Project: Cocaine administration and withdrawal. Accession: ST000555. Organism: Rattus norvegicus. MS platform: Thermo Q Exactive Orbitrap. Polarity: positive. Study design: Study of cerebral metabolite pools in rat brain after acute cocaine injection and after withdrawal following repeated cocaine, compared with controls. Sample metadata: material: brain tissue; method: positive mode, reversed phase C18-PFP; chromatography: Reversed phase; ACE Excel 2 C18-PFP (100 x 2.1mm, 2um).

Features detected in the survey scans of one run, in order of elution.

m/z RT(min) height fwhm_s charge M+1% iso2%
324.9 0.73 2.0e5 2 1 17 -
93.1 0.73 1.1e7 8 1 3 1
124.9 0.73 1.1e6 6 - - -
110.3 0.73 8.0e5 14 - - -
684.8 0.73 5.3e5 2 1 25 12
203.2 0.73 4.7e5 2 1 19 -
111.0 0.74 1.2e6 9 1 5 -
185.0 0.74 9.0e5 4 1 10 -
116.1 0.75 2.1e7 3 1 6 -
162.1 0.75 4.1e5 2 - - -
207.7 0.75 3.7e5 2 1 11 -
457.9 0.75 2.0e5 2 1 23 -
230.9 0.76 4.8e5 3 1 11 -
352.9 0.80 2.2e5 3 1 14 -
606.7 0.80 1.5e5 2 1 17 -
272.0 0.80 6.0e5 2 1 10 3
508.8 0.80 5.9e5 2 1 18 6
198.1 0.80 1.9e5 3 1 17 -
352.9 0.80 1.9e5 3 1 16 -
525.7 0.80 1.6e5 3 1 19 5
758.8 0.81 4.3e5 2 1 22 8
602.8 0.82 2.0e5 5 1 25 8
175.2 0.82 1.6e6 3 - - -
486.8 0.82 4.5e5 2 1 16 6
522.0 0.83 6.4e5 2 1 22 6
504.7 0.83 5.5e5 2 1 17 5
176.2 0.85 4.0e5 2 1 11 -
306.1 0.85 1.9e5 2 1 13 -
255.1 0.85 2.9e6 2 1 12 2
150.1 0.87 1.1e6 2 1 11 -
666.8 0.90 9.8e5 2 1 26 7
683.9 0.90 4.9e5 2 1 32 11
666.1 0.90 1.7e5 2 - - -
278.1 0.92 8.2e5 3 1 14 4
160.2 0.92 4.0e5 2 1 13 -
368.8 0.93 3.7e5 2 1 12 -
136.1 0.93 3.5e5 2 1 10 -
257.1 0.94 3.8e5 2 1 14 3
666.8 0.95 7.6e5 2 1 25 8
174.2 0.95 5.5e5 2 - - -
